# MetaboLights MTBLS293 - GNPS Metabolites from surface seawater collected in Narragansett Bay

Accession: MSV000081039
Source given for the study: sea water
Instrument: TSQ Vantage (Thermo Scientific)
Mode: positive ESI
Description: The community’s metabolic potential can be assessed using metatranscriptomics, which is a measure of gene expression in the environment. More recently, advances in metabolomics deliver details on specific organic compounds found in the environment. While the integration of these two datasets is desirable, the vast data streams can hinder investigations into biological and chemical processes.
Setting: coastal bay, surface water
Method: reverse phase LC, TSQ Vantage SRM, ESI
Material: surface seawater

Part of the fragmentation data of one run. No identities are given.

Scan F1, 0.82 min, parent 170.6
>25%: 88.9
5-25%: 72.0,124.0,134.9,142.1,143.0,152.0,152.9
<5%: 128.1,129.9

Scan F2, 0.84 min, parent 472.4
>25%: 203.1,339.0,427.3,431.0,435.7
5-25%: 221.9,335.1,336.9,445.3,454.9

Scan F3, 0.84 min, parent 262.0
>25%: 220.0,220.9,244.0,262.2
5-25%: 181.1,216.2,217.0,219.1,225.1,244.9

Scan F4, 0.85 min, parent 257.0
>25%: 210.7,216.0,238.0,239.2
5-25%: 196.1,211.2,214.9,221.2,227.9,233.9

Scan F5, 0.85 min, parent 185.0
>25%: 140.9,143.9,167.0,168.0
5-25%: 122.9,125.1,128.0,139.9,157.1,164.3

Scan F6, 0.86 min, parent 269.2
>25%: 251.2
5-25%: 107.0,133.9,155.1,209.1,213.0,222.9,228.0,232.7,252.2

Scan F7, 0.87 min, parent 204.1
>25%: 144.1,162.0,186.1,187.2,204.0
5-25%: 158.0,163.0,168.0,180.0,189.3

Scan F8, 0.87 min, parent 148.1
>25%: 119.9,127.5,129.9,148.0
5-25%: 60.0,102.0,105.0,126.8,131.0,136.4

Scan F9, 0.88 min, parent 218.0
>25%: 177.0,199.2,200.1,201.0
5-25%: 155.0,171.9,173.0,175.1,175.9,218.0

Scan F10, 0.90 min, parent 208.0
>25%: 164.9,166.0,166.9,185.0,190.1,191.0
5-25%: 123.0,135.9,162.0,208.0

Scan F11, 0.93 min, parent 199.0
>25%: 80.9,82.9,93.0,94.9,97.0,107.0,120.9,157.9,181.0,199.1

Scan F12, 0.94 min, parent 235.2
>25%: 179.0,193.9
5-25%: 193.0,207.0,217.1,235.2
<5%: 101.0,123.1,151.1,211.7

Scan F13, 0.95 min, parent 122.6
>25%: 80.9,101.4,102.0,103.9
5-25%: 67.0,87.9,94.0,94.8,105.0,110.4

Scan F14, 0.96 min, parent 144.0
>25%: 84.8,125.9,127.0,144.1
5-25%: 59.0,88.0,98.1,100.1,101.1,116.0

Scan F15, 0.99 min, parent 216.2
>25%: 174.8,198.2,199.0
5-25%: 150.1,157.1,169.9,171.2,188.1,189.1,200.0

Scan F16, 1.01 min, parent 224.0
>25%: 165.0,177.0,178.0,182.9
5-25%: 121.1,179.0,205.1,206.2,207.1,224.1

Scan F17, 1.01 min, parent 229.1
>25%: 129.0,146.9,211.1
5-25%: 173.0,182.9,187.0,187.9,193.0
<5%: 150.9,229.3

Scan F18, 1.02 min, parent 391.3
>25%: 149.0,149.9,151.0,351.6,373.6,374.8
5-25%: 279.8,280.9,356.9,365.1

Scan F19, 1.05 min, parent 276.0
>25%: 234.9
5-25%: 175.3,231.1,234.0,248.2,249.1,252.8,257.4,258.0,259.2

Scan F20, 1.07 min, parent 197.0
>25%: 150.9,179.0
5-25%: 135.0,153.0,155.9,161.0,177.0,178.2
<5%: 154.9,168.8

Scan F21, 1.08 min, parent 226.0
>25%: 184.9,207.9
5-25%: 106.0,180.0,181.9,183.0,198.1,202.9,226.0
<5%: 165.2

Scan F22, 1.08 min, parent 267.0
>25%: 225.8
5-25%: 220.8,243.9,249.0
<5%: 209.0,224.9,238.9,246.4,254.6,257.7

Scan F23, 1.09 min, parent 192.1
>25%: 119.0,145.8,149.9,150.9,171.2,174.1,192.1
5-25%: 135.9,145.0,156.7

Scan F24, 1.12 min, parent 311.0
>25%: 264.9,269.7,292.9,311.0
5-25%: 181.0,181.9,266.9,267.8,275.2,290.4

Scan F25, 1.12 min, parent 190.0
>25%: 144.0,145.9,148.9,157.9,162.0,168.9,169.5,172.0,178.0,189.8

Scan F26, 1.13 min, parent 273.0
>25%: 231.9,249.9
5-25%: 226.9,230.8,252.0,255.0,263.5,273.0
<5%: 229.0,260.8

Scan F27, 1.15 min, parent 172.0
>25%: 89.0,125.8
5-25%: 130.8,172.1
<5%: 71.9,90.0,107.0,116.8,121.0,154.1

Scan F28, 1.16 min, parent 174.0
>25%: 131.9,132.8
5-25%: 127.9,152.9,157.1,164.8,174.1
<5%: 130.0,150.9,161.8

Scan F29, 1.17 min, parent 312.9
>25%: 182.8,266.9,268.9,271.7,284.8,312.8
5-25%: 239.0,257.0,292.7,294.9

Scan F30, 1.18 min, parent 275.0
>25%: 228.9,233.0,233.9,254.0
5-25%: 230.9,251.0,251.7,256.9,262.0,275.0
